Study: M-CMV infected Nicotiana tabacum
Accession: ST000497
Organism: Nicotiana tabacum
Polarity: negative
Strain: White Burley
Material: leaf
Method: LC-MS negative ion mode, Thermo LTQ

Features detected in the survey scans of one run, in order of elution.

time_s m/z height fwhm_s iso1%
96 363.2 1.1e3 2 -
96 487.4 9.2e2 3 -
96 327.2 5.0e2 5 -
96 377.1 2.8e3 2 29
96 217.1 2.4e3 2 -
96 437.2 1.6e3 2 35
96 222.2 1.5e3 7 -
96 323.3 8.4e2 2 -
96 416.1 8.2e2 4 -
96 333.1 8.2e2 2 -
96 356.1 6.2e2 2 -
96 436.4 4.8e2 2 -
97 421.2 4.5e3 2 13
97 335.0 1.4e3 2 20
97 373.1 8.8e2 3 -
97 416.7 8.2e2 4 -
97 420.4 7.2e2 2 -
97 174.3 6.1e2 4 -
97 260.3 5.6e2 12 -
97 290.1 2.3e3 2 15
97 380.2 1.4e3 2 -
97 349.2 5.2e2 2 -
98 666.3 2.1e3 3 34
98 298.1 1.4e3 2 -
98 325.1 9.5e2 3 -
98 263.0 1.7e3 2 -
98 229.1 1.6e3 3 -
98 110.2 7.3e2 6 -
98 345.2 5.1e2 6 -
98 337.2 5.0e2 7 -
99 424.1 8.8e2 2 -
99 356.1 7.3e2 2 -
100 357.1 3.5e3 2 22
100 154.1 1.4e3 3 -
100 377.1 1.2e3 3 -
100 267.1 1.1e3 2 -
100 352.3 9.9e2 6 -
100 391.1 7.7e2 5 24
100 989.3 5.2e2 3 43
101 266.1 9.7e2 3 -
101 301.0 4.1e3 1 15
101 304.2 5.9e2 3 -
102 369.1 2.9e3 1 23
102 364.1 1.1e3 1 -
102 361.2 8.1e2 3 -
102 433.2 7.5e2 2 -
102 384.1 7.3e2 4 -
102 251.1 3.6e3 2 23
102 367.1 1.5e3 2 36
102 529.2 1.4e3 2 32
103 328.1 3.2e3 2 -
103 354.9 3.0e3 2 21
103 393.2 1.7e3 1 18
103 201.1 3.5e3 2 19
103 100.1 2.3e3 216 -
103 351.1 1.4e3 2 -
103 190.2 1.0e3 8 -
103 419.1 7.6e2 3 -
103 246.1 7.4e2 2 -
103 488.4 5.3e2 3 -
104 90.3 2.5e3 7 -
104 666.3 1.0e3 2 34
104 230.9 3.6e3 2 -
104 301.2 3.2e3 2 -
104 160.3 1.8e3 8 -
104 293.1 1.7e3 2 -
104 314.9 1.1e3 4 -
104 429.3 7.9e2 3 -
104 333.1 6.2e2 3 -
104 451.4 5.2e2 7 -
105 372.1 3.9e3 2 -
105 435.1 6.3e2 3 45
105 515.1 5.5e2 4 -
105 434.1 5.0e2 2 -
105 385.2 1.3e3 3 33
105 403.0 1.0e3 3 -
105 383.1 7.6e2 2 -
106 339.1 1.4e3 3 -
106 86.2 1.1e3 26 -
106 447.3 1.1e3 2 47
106 337.2 6.9e2 2 -
106 379.2 5.9e2 4 -
106 263.1 3.4e3 4 -
106 343.2 2.9e3 2 -
107 369.2 5.4e2 3 -
107 245.0 1.1e3 3 -
107 335.1 9.3e2 4 -
107 247.1 7.7e2 2 -
107 398.0 7.4e2 2 37
107 347.0 5.0e2 9 -
108 317.4 1.9e3 4 -
108 262.2 1.0e3 3 -
108 361.1 1.0e3 3 37
108 351.0 7.2e2 2 -
108 264.1 7.1e2 12 -
108 370.2 7.1e2 3 -
108 236.7 2.8e3 38 -
108 314.1 1.5e3 3 -
108 297.1 8.1e2 8 -
108 291.1 6.2e2 3 -
109 287.1 9.7e2 3 -
109 459.6 5.7e2 4 -
110 429.2 6.9e2 2 -
110 236.1 7.3e2 3 -
110 386.7 6.7e2 5 -
110 292.0 5.4e2 4 -
111 451.9 8.0e2 3 -
111 421.0 6.2e2 4 -
111 387.2 5.3e2 7 -
112 311.2 2.9e3 3 26
112 155.1 2.5e3 3 -
112 354.3 1.1e3 4 -
112 295.1 8.2e2 4 -
112 377.0 6.2e2 3 -
112 82.5 4.8e2 5 -
113 509.1 2.8e3 2 32
113 254.3 2.4e3 4 -
113 405.1 8.4e2 3 39
113 304.0 8.3e2 5 -
113 361.2 7.5e2 3 -
113 433.1 2.7e3 3 27
113 345.1 2.2e3 3 -
113 407.2 4.8e2 4 -
114 337.2 2.1e3 2 24
114 142.1 1.2e3 4 -
114 346.1 9.4e2 3 -
114 296.2 5.3e2 9 -
115 279.1 2.0e3 2 24
115 315.0 1.8e3 2 34
115 244.0 1.6e3 2 -
115 385.2 1.4e3 3 41
115 452.2 1.2e3 3 -
115 373.1 6.2e2 7 -
115 445.2 5.3e2 6 -
115 366.9 5.1e2 7 -
115 554.6 4.9e2 4 -
115 333.9 4.9e2 5 -
115 307.2 3.2e3 2 21
115 342.1 2.6e3 1 -
115 249.1 2.3e3 3 -
115 230.1 2.3e3 2 -
115 218.0 2.0e3 2 -
115 358.2 1.7e3 3 -
115 240.1 1.5e3 2 -
115 343.1 1.4e3 3 -
115 359.1 1.3e3 2 27
115 289.1 1.3e3 3 -
115 384.1 1.1e3 2 -
115 242.1 1.1e3 4 -
115 341.3 1.0e3 3 -
115 382.2 9.8e2 2 -
115 259.1 9.2e2 4 -
115 216.1 9.1e2 2 -
115 217.0 9.1e2 3 -
115 215.1 8.7e2 4 -
115 416.2 8.6e2 3 25
115 257.1 8.6e2 2 -
115 383.2 7.5e2 2 -
115 344.1 7.3e2 3 -
115 443.2 6.8e2 2 -
115 289.9 6.7e2 3 -
115 274.3 6.6e2 9 -
115 367.3 5.9e2 3 -
115 365.3 5.8e2 2 -
115 352.3 5.7e2 2 -
115 555.3 5.5e2 2 -
115 398.3 4.9e2 6 -
115 539.4 4.8e2 3 -
115 222.1 1.3e3 5 -
115 265.2 1.2e3 2 -
115 228.1 1.0e3 4 -
115 248.1 7.1e2 5 -
115 357.2 6.7e2 3 -
115 328.2 6.6e2 5 -
116 333.0 1.4e3 4 -
116 176.1 1.2e3 2 -
116 399.0 1.0e3 3 -
116 271.1 9.4e2 4 -
116 420.9 6.8e2 2 -
116 323.2 5.5e2 3 -
116 270.2 2.8e3 2 -
116 403.1 2.0e3 2 29
116 160.3 8.8e2 15 -
116 369.2 4.9e2 7 -
117 243.1 2.0e3 4 -
117 236.2 1.8e3 3 -
117 247.1 1.6e3 3 -
117 208.1 1.1e3 2 -
117 551.3 9.6e2 3 -
117 326.1 6.2e2 2 -
117 457.3 6.0e2 2 -
117 258.3 8.2e2 3 -
117 424.1 5.7e2 2 -
118 544.2 5.4e2 3 -
118 265.1 2.3e3 3 -
118 515.2 1.6e3 3 24
118 86.3 1.1e3 4 -
118 419.2 9.9e2 3 -
118 335.2 7.8e2 3 -
119 132.2 2.1e3 2 -
